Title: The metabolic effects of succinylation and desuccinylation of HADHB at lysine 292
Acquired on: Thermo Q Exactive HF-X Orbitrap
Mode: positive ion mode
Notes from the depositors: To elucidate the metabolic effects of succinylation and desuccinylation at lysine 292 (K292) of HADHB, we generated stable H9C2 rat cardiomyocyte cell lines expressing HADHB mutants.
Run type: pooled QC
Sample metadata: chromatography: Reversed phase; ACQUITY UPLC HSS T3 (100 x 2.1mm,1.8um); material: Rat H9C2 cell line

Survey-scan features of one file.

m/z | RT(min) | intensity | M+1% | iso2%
707.5351 | 6.03 | 5.0e6 | - | -
730.5363 | 6.03 | 3.3e6 | - | -
141.0911 | 6.03 | 2.1e6 | - | -
141.9834 | 6.03 | 1.8e6 | - | -
183.0800 | 6.03 | 1.6e6 | - | -
308.0904 | 6.03 | 1.4e6 | - | -
297.1675 | 6.03 | 1.4e6 | - | -
140.0685 | 6.03 | 1.2e6 | - | -
229.1792 | 6.03 | 1.1e6 | - | -
132.0354 | 6.03 | 1.1e6 | - | -
325.1681 | 6.05 | 2.7e6 | - | -
177.1273 | 6.05 | 2.4e6 | - | -
168.1384 | 6.05 | 1.8e6 | - | -
304.2849 | 6.05 | 1.8e6 | - | -
271.1885 | 6.05 | 9.5e5 | - | -
257.2670 | 6.05 | 9.4e5 | - | -
278.1751 | 6.06 | 1.3e6 | - | -
370.3552 | 6.06 | 1.1e6 | - | -
283.1901 | 6.06 | 1.0e6 | - | -
527.3192 | 6.06 | 9.9e5 | - | -
237.1486 | 6.07 | 1.8e6 | - | -
241.1801 | 6.07 | 1.3e6 | - | -
102.5359 | 6.07 | 1.2e6 | - | -
114.0552 | 6.07 | 1.1e6 | - | -
203.1796 | 6.07 | 9.9e5 | - | -
111.0159 | 6.07 | 9.1e5 | - | -
155.1067 | 6.07 | 8.3e5 | - | -
149.1323 | 6.08 | 1.0e6 | - | -
167.1064 | 6.08 | 9.7e5 | - | -
79.9902 | 6.08 | 9.3e5 | - | -
122.0604 | 6.08 | 9.1e5 | - | -
327.2143 | 6.10 | 2.1e6 | - | -
265.1790 | 6.10 | 1.1e6 | - | -
447.2008 | 6.11 | 3.2e6 | - | -
258.2057 | 6.11 | 1.9e6 | - | -
109.5217 | 6.11 | 1.8e6 | - | -
379.0283 | 6.11 | 1.6e6 | - | -
610.1861 | 6.11 | 1.4e6 | - | -
577.5153 | 6.11 | 1.3e6 | 56 | -
127.1232 | 6.11 | 1.0e6 | - | -
151.0966 | 6.11 | 1.0e6 | - | -
269.1066 | 6.11 | 8.3e5 | - | -
366.2853 | 6.12 | 5.3e6 | 18 | -
534.2555 | 6.12 | 3.6e6 | - | -
213.1964 | 6.12 | 1.9e6 | - | -
126.0552 | 6.12 | 1.1e6 | - | -
517.2296 | 6.12 | 1.1e6 | - | -
279.2315 | 6.12 | 1.0e6 | - | -
298.2730 | 6.13 | 5.1e6 | 20 | -
371.2405 | 6.13 | 1.5e6 | - | -
115.0755 | 6.13 | 1.3e6 | - | -
260.1680 | 6.13 | 1.3e6 | - | -
142.1226 | 6.13 | 9.8e5 | - | -
285.2061 | 6.13 | 9.1e5 | - | -
80.0500 | 6.15 | 9.2e6 | - | -
217.1216 | 6.15 | 6.1e6 | - | -
280.2634 | 6.15 | 5.1e6 | - | -
301.0830 | 6.15 | 3.0e6 | - | -
410.3104 | 6.15 | 2.5e6 | - | -
169.1222 | 6.15 | 2.5e6 | - | -
242.2110 | 6.15 | 2.0e6 | - | -
181.1221 | 6.15 | 1.4e6 | - | -
226.1798 | 6.15 | 1.1e6 | - | -
498.2817 | 6.15 | 8.6e5 | - | -
293.2108 | 6.15 | 7.9e5 | - | -
787.6838 | 6.15 | 7.6e5 | - | -
123.1168 | 6.16 | 3.4e6 | - | -
286.2742 | 6.16 | 3.1e6 | - | -
267.1951 | 6.16 | 2.6e6 | - | -
299.3056 | 6.16 | 1.8e6 | - | -
146.0811 | 6.16 | 1.5e6 | - | -
191.1069 | 6.16 | 1.4e6 | - | -
143.1067 | 6.16 | 1.2e6 | - | -
200.2371 | 6.16 | 1.1e6 | - | -
349.2593 | 6.16 | 1.0e6 | - | -
258.2795 | 6.16 | 1.0e6 | - | -
626.5259 | 6.16 | 9.4e5 | - | -
149.0961 | 6.16 | 8.3e5 | - | -
308.2786 | 6.16 | 8.2e5 | - | -
307.1891 | 6.16 | 7.7e5 | - | -
475.2381 | 6.17 | 6.0e6 | - | -
268.2628 | 6.17 | 1.8e6 | - | -
291.2522 | 6.17 | 1.7e6 | - | -
454.2923 | 6.17 | 1.3e6 | - | -
310.1132 | 6.17 | 7.9e5 | - | -
111.0252 | 6.17 | 7.5e5 | - | -
466.2918 | 6.18 | 2.3e6 | - | -
315.1428 | 6.18 | 1.6e6 | - | -
177.0549 | 6.18 | 1.4e6 | - | -
413.1946 | 6.18 | 1.4e6 | - | -
719.5348 | 6.18 | 1.3e6 | - | -
146.0963 | 6.18 | 1.3e6 | - | -
691.5669 | 6.18 | 1.0e6 | - | -
558.4180 | 6.18 | 9.1e5 | - | -
281.2105 | 6.18 | 7.6e5 | - | -
245.0772 | 6.18 | 7.6e5 | - | -
99.0808 | 6.18 | 7.3e5 | - | -
707.5355 | 6.20 | 7.8e6 | - | -
448.2308 | 6.20 | 7.6e6 | 28 | -
781.5592 | 6.20 | 1.7e6 | - | -
